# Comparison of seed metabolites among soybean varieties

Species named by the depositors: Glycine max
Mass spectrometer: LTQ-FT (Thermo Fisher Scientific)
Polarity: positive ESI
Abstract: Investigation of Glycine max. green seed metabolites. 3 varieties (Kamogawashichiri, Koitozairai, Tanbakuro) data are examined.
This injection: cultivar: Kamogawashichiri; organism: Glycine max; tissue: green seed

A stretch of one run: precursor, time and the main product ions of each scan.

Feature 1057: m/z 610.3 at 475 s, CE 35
[174.1,34]
[195.1,167]
[224.1,35]
[236.2,77]
[365.3,123]
[366.3,42]
[368.3,120]
[395.4,30]
[396.5,89]
[397.3,997]
[398.3,245]
[399.4,40]
[413.4,30]
[436.3,123]
[437.3,24]
[448.2,999]
[449.3,204]
[450.3,32]
[577.3,215]
[578.4,60]
[592.3,35]
[593.4,24]

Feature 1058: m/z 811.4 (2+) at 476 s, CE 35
[665.9,101]
[666.6,78]
[680.1,476]
[681.1,90]
[722.7,111]
[723.5,40]
[727.7,37]
[736.7,999]
[737.5,135]
[738.2,68]
[788.1,124]
[788.9,35]
[793.2,92]
[794.1,31]
[994.5,49]
[1065.5,87]
[1066.6,42]
[1164.6,140]
[1165.7,111]
[1166.6,47]
[1221.7,71]
[1222.7,65]

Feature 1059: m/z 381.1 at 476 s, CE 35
[310.2,23]
[311.2,126]
[312.0,999]
[313.0,130]
[314.1,99]
[335.9,13]

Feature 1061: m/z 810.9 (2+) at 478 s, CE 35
[308.3,42]
[666.1,176]
[679.8,383]
[680.6,347]
[722.7,140]
[723.6,69]
[727.6,37]
[736.7,999]
[737.6,214]
[788.2,180]
[789.1,49]
[793.5,60]
[794.3,36]
[994.5,60]
[995.6,31]
[1065.5,94]
[1066.6,56]
[1164.6,190]
[1165.6,150]
[1166.6,40]
[1221.7,86]
[1222.7,77]

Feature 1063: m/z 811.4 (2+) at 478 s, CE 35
[308.3,34]
[666.1,157]
[667.0,30]
[680.1,518]
[681.1,120]
[722.4,70]
[723.1,111]
[727.8,39]
[736.6,999]
[737.7,214]
[788.1,144]
[789.0,36]
[793.6,88]
[994.5,38]
[1065.5,75]
[1066.5,50]
[1164.7,143]
[1165.6,103]
[1166.7,48]
[1221.7,70]
[1222.6,56]
[1223.8,28]

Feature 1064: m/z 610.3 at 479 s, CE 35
[174.1,28]
[195.2,172]
[196.1,27]
[236.2,85]
[336.3,31]
[365.2,154]
[366.3,54]
[368.2,98]
[380.3,28]
[395.3,33]
[397.3,999]
[398.3,241]
[434.2,35]
[436.3,170]
[437.3,30]
[448.3,979]
[449.3,238]
[450.4,41]
[577.4,240]
[578.4,76]
[591.5,29]
[592.4,26]

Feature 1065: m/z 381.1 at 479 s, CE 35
[310.0,13]
[311.3,109]
[312.0,999]
[313.0,136]
[314.0,108]
[336.0,14]

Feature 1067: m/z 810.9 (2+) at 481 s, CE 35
[666.1,201]
[667.0,42]
[679.8,282]
[680.5,280]
[681.5,51]
[722.7,171]
[727.7,68]
[736.6,999]
[737.6,244]
[787.9,69]
[788.7,102]
[793.2,64]
[794.2,27]
[994.6,38]
[1065.6,73]
[1066.6,34]
[1164.7,187]
[1165.7,145]
[1166.7,36]
[1221.7,93]
[1222.7,68]
[1223.8,26]

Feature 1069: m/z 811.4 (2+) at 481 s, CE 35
[665.9,181]
[666.5,87]
[667.2,56]
[680.2,999]
[681.2,207]
[722.6,221]
[727.6,82]
[736.4,887]
[737.1,776]
[738.2,108]
[788.2,290]
[789.1,75]
[793.1,188]
[794.0,66]
[994.7,45]
[1065.6,134]
[1066.6,92]
[1164.5,329]
[1165.7,204]
[1166.7,69]
[1221.7,155]
[1222.7,97]

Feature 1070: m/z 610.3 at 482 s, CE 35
[174.2,28]
[195.1,174]
[224.3,37]
[236.2,73]
[365.3,167]
[366.3,53]
[368.3,93]
[369.2,32]
[395.4,29]
[396.6,63]
[397.3,999]
[398.2,238]
[399.3,30]
[434.3,25]
[436.2,148]
[437.3,27]
[448.3,976]
[449.3,216]
[450.2,42]
[577.3,223]
[578.3,81]
[592.4,53]

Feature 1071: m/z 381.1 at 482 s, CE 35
[310.0,13]
[311.2,104]
[312.0,999]
[313.0,151]
[314.0,109]

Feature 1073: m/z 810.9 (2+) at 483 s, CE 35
[308.3,34]
[665.9,90]
[666.6,89]
[680.2,509]
[681.1,104]
[722.6,118]
[723.6,58]
[728.4,32]
[736.7,999]
[737.6,201]
[788.0,155]
[789.0,39]
[792.9,41]
[793.8,40]
[994.5,54]
[1065.6,98]
[1066.6,47]
[1164.6,230]
[1165.6,108]
[1166.9,35]
[1221.6,51]
[1222.5,85]

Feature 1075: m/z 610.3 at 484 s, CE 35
[174.3,32]
[195.2,161]
[236.1,80]
[337.3,27]
[365.2,138]
[366.2,54]
[368.4,81]
[369.3,27]
[395.5,33]
[397.3,999]
[398.3,237]
[399.3,32]
[413.4,35]
[434.4,32]
[436.2,135]
[437.3,38]
[448.2,932]
[449.3,218]
[450.3,51]
[577.4,223]
[578.3,77]
[592.3,26]

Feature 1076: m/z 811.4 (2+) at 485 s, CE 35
[308.2,42]
[666.1,145]
[667.0,67]
[679.9,314]
[680.6,356]
[681.5,40]
[722.7,145]
[727.8,74]
[736.6,999]
[737.6,193]
[787.9,107]
[788.7,96]
[793.3,68]
[794.1,37]
[994.5,54]
[1065.6,76]
[1066.6,60]
[1164.7,190]
[1165.6,94]
[1166.7,39]
[1221.7,71]
[1222.6,46]

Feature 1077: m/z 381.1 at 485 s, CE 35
[310.1,14]
[311.9,999]
[313.0,126]
[314.1,92]
[336.0,18]

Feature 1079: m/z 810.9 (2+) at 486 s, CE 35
[666.2,169]
[667.0,33]
[679.9,325]
[680.6,348]
[722.4,91]
[723.2,82]
[727.8,73]
[728.6,32]
[736.7,999]
[737.6,254]
[788.1,163]
[789.2,35]
[793.1,45]
[794.0,61]
[994.7,42]
[1065.5,91]
[1066.6,50]
[1164.6,178]
[1165.7,137]
[1166.6,36]
[1221.6,83]
[1222.6,57]

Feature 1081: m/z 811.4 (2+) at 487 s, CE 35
[666.1,114]
[667.0,57]
[679.9,236]
[680.6,296]
[681.6,41]
[722.4,69]
[723.2,54]
[727.9,50]
[736.7,999]
[737.6,195]
[788.2,166]
[789.1,40]
[793.0,71]
[794.0,62]
[994.6,46]
[1065.5,69]
[1066.6,45]
[1164.7,172]
[1165.7,126]
[1166.7,53]
[1221.6,51]
[1222.7,77]

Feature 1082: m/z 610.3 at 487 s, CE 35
[195.1,157]
[224.3,31]
[236.2,79]
[365.3,125]
[366.3,38]
[368.2,105]
[369.3,33]
[395.7,39]
[396.6,83]
[397.3,999]
[398.3,234]
[399.3,40]
[404.2,25]
[413.4,28]
[434.3,29]
[436.2,101]
[448.3,959]
[449.3,221]
[450.3,35]
[577.4,262]
[578.4,76]
[592.3,32]

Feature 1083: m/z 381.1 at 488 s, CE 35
[310.3,15]
[312.0,999]
[313.0,148]
[314.0,87]
[336.0,11]

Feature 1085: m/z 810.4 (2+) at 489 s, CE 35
[308.3,37]
[666.2,160]
[667.2,35]
[671.2,28]
[679.8,353]
[680.6,282]
[722.7,127]
[723.6,52]
[736.6,999]
[737.7,207]
[788.2,217]
[789.2,46]
[793.2,72]
[793.9,36]
[994.5,40]
[1065.5,55]
[1066.7,57]
[1164.6,216]
[1165.6,102]
[1166.6,35]
[1221.7,89]
[1222.6,64]

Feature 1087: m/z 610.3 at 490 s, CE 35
[195.2,179]
[224.1,27]
[236.2,89]
[365.3,115]
[366.3,61]
[368.1,142]
[380.3,27]
[395.4,53]
[397.3,999]
[398.3,217]
[413.3,27]
[434.2,26]
[436.2,121]
[437.3,37]
[448.3,957]
[449.3,249]
[450.4,39]
[576.7,28]
[577.4,240]
[578.3,91]
[591.3,30]
[593.1,25]

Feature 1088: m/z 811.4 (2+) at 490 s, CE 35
[456.2,26]
[666.2,159]
[680.1,541]
[681.1,91]
[722.7,100]
[723.6,37]
[727.8,54]
[736.7,999]
[737.6,230]
[787.9,87]
[788.5,50]
[789.2,45]
[793.2,67]
[794.1,62]
[994.5,41]
[1065.6,88]
[1066.6,41]
[1164.6,177]
[1165.6,141]
[1166.8,33]
[1221.7,70]
[1222.8,56]

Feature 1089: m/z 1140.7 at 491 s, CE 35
[914.7,22]
[966.9,15]
[1010.6,29]
[1038.7,11]
[1053.7,67]
[1054.9,15]
[1081.7,999]
[1082.7,517]
[1083.7,231]
[1084.8,38]
[1111.7,30]
[1112.8,23]
[1121.7,355]
[1122.7,214]
[1123.8,144]
[1124.7,22]

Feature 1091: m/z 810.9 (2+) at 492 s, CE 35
[666.2,284]
[667.1,52]
[680.1,869]
[680.9,166]
[681.7,72]
[722.7,295]
[727.7,84]
[736.4,880]
[737.1,999]
[738.1,79]
[787.9,129]
[788.5,90]
[789.4,51]
[793.3,88]
[994.7,76]
[1065.6,169]
[1066.5,83]
[1164.6,274]
[1165.6,161]
[1166.7,89]
[1221.7,112]
[1222.7,98]

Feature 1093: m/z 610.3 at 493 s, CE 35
[174.3,27]
[195.1,162]
[224.2,34]
[236.3,95]
[365.3,125]
[366.3,62]
[368.2,106]
[369.4,35]
[380.4,31]
[395.2,44]
[397.2,999]
[398.3,237]
[399.4,45]
[434.2,28]
[436.2,123]
[448.3,871]
[449.3,224]
[450.4,34]
[577.3,238]
[578.3,76]
[591.3,24]
[592.4,36]

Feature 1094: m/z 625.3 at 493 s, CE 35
[195.2,58]
[226.2,13]
[292.0,24]
[353.3,16]
[363.2,13]
[379.1,17]
[381.3,67]
[382.3,32]
[383.4,13]
[395.3,145]
[396.2,40]
[413.2,497]
[414.4,82]
[436.2,15]
[450.5,39]
[559.1,14]
[576.4,21]
[593.3,85]
[594.3,42]
[607.3,999]
[608.4,338]
[609.5,19]

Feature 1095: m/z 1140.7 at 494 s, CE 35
[579.4,14]
[784.6,12]
[879.4,12]
[953.6,12]
[1010.7,43]
[1011.7,17]
[1053.6,29]
[1054.3,20]
[1055.7,13]
[1064.8,16]
[1081.7,999]
[1082.7,619]
[1083.7,214]
[1084.7,37]
[1095.7,17]
[1111.6,30]
[1113.0,14]
[1121.0,24]
[1121.7,377]
[1122.6,207]
[1123.6,96]
[1124.7,24]

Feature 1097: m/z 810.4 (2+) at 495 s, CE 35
[666.2,142]
[667.0,43]
[679.9,350]
[680.6,284]
[722.4,101]
[723.1,85]
[727.8,42]
[736.7,999]
[737.7,179]
[788.1,151]
[789.0,30]
[792.9,37]
[793.7,73]
[994.6,27]
[995.5,29]
[1065.5,95]
[1066.7,42]
[1164.7,173]
[1165.6,109]
[1166.6,42]
[1221.7,68]
[1222.8,34]

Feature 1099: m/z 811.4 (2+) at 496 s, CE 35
[665.9,65]
[666.6,110]
[679.8,251]
[680.6,268]
[681.6,34]
[722.7,101]
[727.7,57]
[728.5,26]
[736.6,999]
[737.6,198]
[788.1,177]
[789.1,42]
[792.9,36]
[793.8,91]
[794.6,44]
[994.7,44]
[1065.7,84]
[1066.6,48]
[1164.6,181]
[1165.6,83]
[1221.7,53]
[1222.7,36]

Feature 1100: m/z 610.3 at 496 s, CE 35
[195.1,131]
[196.1,31]
[236.2,98]
[365.3,130]
[366.3,65]
[368.3,107]
[395.3,38]
[396.5,88]
[397.3,980]
[398.3,256]
[399.4,36]
[434.3,40]
[436.2,149]
[437.4,36]
[448.3,999]
[449.4,192]
[450.3,39]
[560.6,29]
[577.3,229]
[578.4,95]
[579.4,33]
[592.3,43]

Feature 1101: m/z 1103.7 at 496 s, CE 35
[339.3,61]
[485.3,161]
[486.3,68]
[504.4,51]
[536.3,70]
[607.5,107]
[632.3,53]
[647.3,160]
[648.4,102]
[665.3,999]
[666.4,360]
[667.4,62]
[834.6,48]
[835.7,48]
[891.5,70]
[892.6,146]
[893.4,83]
[1043.5,375]
[1044.6,182]
[1045.5,63]
[1083.7,229]
[1084.7,150]

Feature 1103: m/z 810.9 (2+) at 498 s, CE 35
[665.9,102]
[666.6,101]
[680.1,543]
[681.1,117]
[722.7,123]
[728.1,55]
[736.7,999]
[737.6,115]
[738.3,37]
[788.3,127]
[793.3,42]
[794.2,43]
[994.5,42]
[995.5,31]
[1065.6,68]
[1066.6,44]
[1164.6,205]
[1165.6,115]
[1166.8,38]
[1221.6,70]
[1222.6,70]
[1223.6,26]

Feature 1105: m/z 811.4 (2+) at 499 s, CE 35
[308.2,54]
[665.9,155]
[666.6,146]
[680.1,861]
[681.0,240]
[722.7,242]
[728.1,90]
[736.4,999]
[737.1,936]
[738.1,116]
[787.8,137]
[788.6,208]
[793.2,139]
[794.1,121]
[994.5,79]
[1065.6,167]
[1066.7,101]
[1164.6,311]
[1165.5,185]
[1166.6,77]
[1221.6,93]
[1222.6,102]

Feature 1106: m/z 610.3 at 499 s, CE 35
[174.3,26]
[195.1,181]
[224.2,31]
[236.1,80]
[337.3,23]
[365.4,119]
[366.3,44]
[368.3,97]
[369.4,25]
[395.4,30]
[397.3,999]
[398.2,233]
[399.4,41]
[434.3,26]
[436.3,119]
[437.3,34]
[448.3,973]
[449.3,242]
[450.4,43]
[577.4,228]
[578.4,71]
[592.3,39]

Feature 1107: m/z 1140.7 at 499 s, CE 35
[879.6,15]
[914.7,14]
[964.8,24]
[982.5,13]
[1010.4,22]
[1011.5,17]
[1012.7,19]
[1053.7,55]
[1054.6,27]
[1081.7,999]
[1082.7,605]
[1083.6,189]
[1084.6,52]
[1093.8,11]
[1108.7,11]
[1111.8,13]
[1112.8,14]
[1113.5,11]
[1121.8,324]
[1122.7,214]
[1123.8,87]
[1124.6,27]

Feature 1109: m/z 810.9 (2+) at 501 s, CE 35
[658.1,49]
[666.1,222]
[667.1,71]
[680.1,876]
[681.0,142]
[722.7,278]
[723.7,69]
[727.9,97]
[736.4,818]
[737.1,999]
[738.1,44]
[788.2,221]
[793.6,145]
[994.5,61]
[995.5,53]
[1065.6,126]
[1066.5,70]
[1164.6,220]
[1165.6,131]
[1166.6,43]
[1221.7,124]
[1222.6,67]

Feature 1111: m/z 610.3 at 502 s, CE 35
[174.3,27]
[195.2,161]
[224.3,30]
[236.3,66]
[348.4,25]
[365.3,165]
[366.3,37]
[368.2,165]
[395.4,36]
[396.6,77]
[397.3,999]
[398.4,260]
[399.3,53]
[434.2,27]
[436.2,180]
[437.2,43]
[448.2,976]
[449.2,240]
[450.3,46]
[577.4,239]
[578.4,65]
[592.3,56]

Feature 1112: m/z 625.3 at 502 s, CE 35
[195.2,29]
[290.3,21]
[324.3,26]
[336.4,19]
[349.3,26]
[363.4,34]
[381.3,62]
[382.3,31]
[395.3,200]
[396.3,51]
[411.6,22]
[413.3,551]
[414.4,139]
[422.4,17]
[448.4,42]
[450.3,18]
[561.8,15]
[593.3,91]
[594.3,66]
[607.3,999]
[608.4,387]
[609.5,24]

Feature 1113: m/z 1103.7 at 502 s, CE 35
[339.3,66]
[485.4,124]
[486.4,88]
[504.4,41]
[536.4,61]
[598.6,31]
[607.4,94]
[647.3,185]
[648.4,76]
[665.4,999]
[666.4,333]
[667.4,55]
[834.5,40]
[875.7,35]
[891.5,57]
[892.5,124]
[893.5,35]
[1043.5,404]
[1044.5,155]
[1083.7,162]
[1084.7,129]
[1085.8,56]

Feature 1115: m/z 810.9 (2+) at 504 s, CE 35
[456.3,27]
[665.8,78]
[666.6,134]
[680.1,563]
[681.1,165]
[722.6,149]
[728.1,36]
[736.6,999]
[737.6,210]
[787.9,69]
[788.6,124]
[793.2,87]
[794.1,29]
[994.5,46]
[1065.6,97]
[1066.6,42]
[1136.6,32]
[1164.6,209]
[1165.6,135]
[1166.7,35]
[1221.7,137]
[1222.7,66]

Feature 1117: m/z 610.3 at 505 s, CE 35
[174.2,32]
[195.2,139]
[224.3,33]
[236.2,68]
[365.2,124]
[366.2,45]
[367.6,27]
[368.3,114]
[380.3,26]
[395.3,31]
[396.5,67]
[397.4,999]
[398.4,226]
[399.4,36]
[436.3,132]
[448.3,926]
[449.3,210]
[450.2,34]
[577.4,203]
[578.4,72]
[592.5,30]
[593.3,25]

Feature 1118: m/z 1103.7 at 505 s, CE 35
[485.3,132]
[486.4,113]
[536.4,59]
[607.4,125]
[608.4,50]
[632.5,64]
[647.4,223]
[648.4,73]
[665.4,999]
[666.3,334]
[667.3,61]
[745.3,47]
[834.3,104]
[891.6,60]
[892.5,126]
[893.4,80]
[1043.5,394]
[1044.5,259]
[1045.5,67]
[1083.7,172]
[1084.7,65]
[1085.5,46]

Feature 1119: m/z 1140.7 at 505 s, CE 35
[879.5,15]
[968.5,10]
[1010.6,84]
[1011.3,21]
[1012.0,22]
[1038.1,15]
[1053.5,45]
[1054.7,43]
[1079.7,23]
[1081.6,999]
[1082.7,505]
[1083.7,172]
[1084.8,63]
[1096.6,19]
[1111.8,26]
[1112.8,21]
[1121.1,27]
[1121.7,397]
[1122.6,204]
[1123.8,92]
[1124.9,21]

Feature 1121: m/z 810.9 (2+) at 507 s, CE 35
[308.3,25]
[666.1,149]
[667.1,28]
[680.1,608]
[681.1,95]
[722.4,97]
[723.1,81]
[727.8,40]
[736.6,999]
[737.6,208]
[788.1,194]
[789.2,40]
[793.1,46]
[794.0,27]
[994.6,59]
[1065.5,70]
[1066.6,57]
[1164.6,178]
[1165.6,108]
[1166.6,37]
[1221.7,76]
[1222.6,46]

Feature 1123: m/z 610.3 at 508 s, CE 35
[174.2,27]
[195.2,135]
[224.2,23]
[236.2,51]
[348.3,21]
[365.2,124]
[366.3,43]
[368.3,74]
[380.4,23]
[395.3,34]
[397.2,999]
[398.3,243]
[399.4,31]
[413.4,28]
[436.2,103]
[448.3,846]
[449.3,226]
[450.3,28]
[577.3,202]
[578.4,89]
[591.4,34]
[592.4,35]

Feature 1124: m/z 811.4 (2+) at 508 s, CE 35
[308.3,64]
[665.9,161]
[666.6,97]
[680.1,961]
[681.0,193]
[722.7,221]
[723.7,53]
[727.7,80]
[736.4,860]
[737.1,999]
[738.1,105]
[788.2,281]
[793.6,108]
[994.6,50]
[1065.6,110]
[1066.5,59]
[1164.6,245]
[1165.6,210]
[1166.8,49]
[1221.6,112]
[1222.7,97]
[1223.7,36]

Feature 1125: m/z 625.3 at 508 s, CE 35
[195.1,56]
[318.3,20]
[322.4,21]
[352.3,16]
[354.3,24]
[363.3,37]
[379.1,23]
[381.2,130]
[395.3,147]
[396.4,30]
[411.2,56]
[413.4,457]
[414.4,106]
[436.3,19]
[448.6,18]
[450.4,15]
[534.3,14]
[593.4,133]
[594.4,54]
[607.4,999]
[608.4,265]
[609.3,34]

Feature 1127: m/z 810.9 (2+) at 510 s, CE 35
[666.1,144]
[679.8,344]
[680.6,341]
[681.5,42]
[722.6,140]
[723.7,39]
[727.8,60]
[736.7,999]
[737.6,210]
[788.2,166]
[789.1,60]
[793.3,42]
[794.0,31]
[994.6,40]
[995.6,30]
[1065.6,86]
[1066.6,52]
[1164.6,193]
[1165.6,93]
[1221.6,74]
[1222.7,82]
[1223.6,30]

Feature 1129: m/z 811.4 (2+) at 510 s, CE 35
[666.1,153]
[667.0,34]
[679.9,265]
[680.6,346]
[681.5,47]
[722.4,99]
[723.2,105]
[727.8,47]
[736.7,999]
[737.6,225]
[788.2,153]
[789.2,40]
[793.2,66]
[793.8,35]
[994.7,42]
[1065.6,90]
[1066.5,37]
[1164.6,219]
[1165.6,90]
[1166.7,41]
[1221.7,74]
[1222.6,45]

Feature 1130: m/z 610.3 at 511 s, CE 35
[174.2,31]
[195.1,175]
[236.1,71]
[336.2,33]
[348.4,26]
[365.3,125]
[366.3,52]
[368.3,137]
[397.2,999]
[398.3,225]
[399.3,42]
[413.4,28]
[434.2,29]
[436.2,112]
[437.3,30]
[448.2,990]
[449.3,232]
[450.3,45]
[577.3,232]
[578.3,72]
[579.3,28]
[592.4,40]

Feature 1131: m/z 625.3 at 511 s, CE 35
[195.2,21]
[196.3,21]
[238.1,18]
[321.3,16]
[353.6,24]
[354.5,16]
[363.4,41]
[381.3,74]
[382.4,51]
[395.4,169]
[396.4,24]
[411.2,65]
[413.2,473]
[414.4,98]
[448.2,26]
[450.3,37]
[593.3,105]
[594.4,29]
[605.3,19]
[607.4,999]
[608.4,345]
[609.4,28]

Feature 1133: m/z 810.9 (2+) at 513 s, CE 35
[666.1,275]
[667.2,92]
[680.1,860]
[681.0,90]
[722.5,107]
[723.1,142]
[727.7,71]
[736.3,894]
[737.1,999]
[738.1,143]
[787.8,108]
[788.6,205]
[792.8,63]
[793.6,71]
[994.6,53]
[1065.7,129]
[1066.7,81]
[1164.6,309]
[1165.6,223]
[1166.7,71]
[1221.6,107]
[1222.7,112]

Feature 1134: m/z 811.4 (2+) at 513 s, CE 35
[666.1,214]
[667.1,47]
[679.9,502]
[680.6,533]
[681.7,53]
[722.7,174]
[727.8,76]
[728.7,53]
[736.5,999]
[737.1,844]
[738.1,118]
[788.0,93]
[788.6,180]
[793.7,88]
[994.6,77]
[1065.6,101]
[1066.6,53]
[1164.5,275]
[1165.6,176]
[1166.7,58]
[1221.7,121]
[1222.6,52]

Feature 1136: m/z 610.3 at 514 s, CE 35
[174.3,40]
[195.2,171]
[224.2,28]
[236.3,97]
[348.3,30]
[365.3,121]
[366.3,53]
[368.2,84]
[395.3,34]
[396.5,67]
[397.2,974]
[398.3,285]
[399.3,27]
[436.2,128]
[437.2,31]
[448.3,999]
[449.3,255]
[450.4,44]
[577.3,263]
[578.4,102]
[591.3,27]
[592.5,25]

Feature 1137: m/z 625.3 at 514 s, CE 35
[195.2,46]
[200.3,17]
[324.3,21]
[353.4,29]
[363.3,26]
[368.5,21]
[379.4,23]
[381.3,48]
[395.3,157]
[396.3,38]
[411.2,27]
[413.2,442]
[414.3,90]
[448.3,31]
[450.1,24]
[518.9,18]
[593.2,106]
[594.3,21]
[607.3,999]
[608.4,391]
[609.5,28]
[616.1,20]

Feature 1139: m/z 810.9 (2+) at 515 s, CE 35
[666.2,258]
[667.1,93]
[671.3,51]
[680.1,993]
[681.2,188]
[722.7,316]
[727.7,104]
[728.6,62]
[736.4,999]
[737.1,969]
[788.2,235]
[793.3,90]
[794.4,70]
[994.5,75]
[1065.5,162]
[1066.6,64]
[1164.6,296]
[1165.6,229]
[1166.7,64]
[1221.7,150]
[1222.8,83]
[1223.8,53]

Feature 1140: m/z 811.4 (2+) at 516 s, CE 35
[666.1,148]
[667.1,37]
[679.9,323]
[680.6,319]
[681.5,49]
[722.4,94]
[723.1,78]
[727.7,36]
[736.6,999]
[737.7,211]
[788.1,144]
[789.1,56]
[792.8,54]
[793.7,83]
[994.5,49]
[1065.5,70]
[1066.6,48]
[1164.6,201]
[1165.7,129]
[1166.7,35]
[1221.6,86]
[1222.7,70]

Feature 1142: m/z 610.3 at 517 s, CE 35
[195.1,199]
[236.1,82]
[348.3,29]
[365.2,141]
[366.3,36]
[368.3,126]
[369.1,22]
[380.4,24]
[395.2,25]
[396.5,97]
[397.3,968]
[398.3,266]
[399.4,22]
[404.4,32]
[434.2,39]
[436.2,111]
[448.3,999]
[449.4,264]
[450.3,29]
[577.3,256]
[578.3,75]
[592.4,45]

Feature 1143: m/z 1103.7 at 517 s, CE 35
[339.3,81]
[485.4,126]
[486.4,183]
[536.4,46]
[607.5,127]
[632.3,70]
[647.3,225]
[648.3,126]
[665.3,999]
[666.4,590]
[667.5,92]
[746.4,46]
[834.4,81]
[891.4,49]
[892.4,207]
[893.4,58]
[988.7,79]
[1043.4,413]
[1044.5,217]
[1045.6,61]
[1083.7,328]
[1084.7,73]

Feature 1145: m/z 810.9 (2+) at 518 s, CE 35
[665.9,108]
[666.7,111]
[679.8,349]
[680.6,287]
[681.6,50]
[722.8,178]
[728.0,49]
[736.6,999]
[737.6,199]
[788.2,119]
[789.2,60]
[792.9,32]
[793.6,58]
[994.6,54]
[995.5,32]
[1065.5,96]
[1066.6,44]
[1164.7,189]
[1165.7,125]
[1166.7,32]
[1221.6,79]
[1222.7,55]

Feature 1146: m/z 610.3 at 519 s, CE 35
[174.2,23]
[195.2,123]
[224.2,30]
[236.3,64]
[365.3,144]
[366.4,45]
[368.4,94]
[369.4,23]
[395.4,27]
[397.3,999]
[398.3,226]
[399.3,37]
[434.4,27]
[436.3,118]
[437.3,28]
[448.3,862]
[449.2,207]
[450.3,36]
[577.3,199]
[578.5,78]
[579.4,28]
[592.4,28]

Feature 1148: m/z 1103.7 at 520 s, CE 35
[339.2,78]
[485.4,138]
[486.4,120]
[504.4,70]
[607.4,97]
[632.4,53]
[647.3,145]
[648.4,56]
[665.4,999]
[666.4,379]
[667.5,101]
[834.4,71]
[835.4,44]
[875.8,45]
[891.5,80]
[892.4,142]
[893.4,72]
[1043.5,318]
[1044.5,178]
[1045.5,78]
[1083.6,142]
[1084.8,82]

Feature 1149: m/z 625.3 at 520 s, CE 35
[195.2,35]
[262.4,19]
[293.3,18]
[321.3,24]
[322.2,17]
[324.1,36]
[353.2,19]
[381.3,146]
[382.3,22]
[395.3,157]
[396.2,20]
[411.4,100]
[413.3,595]
[414.4,127]
[415.3,17]
[436.4,20]
[449.3,16]
[593.3,82]
[594.4,76]
[607.4,999]
[608.4,452]
[609.4,25]
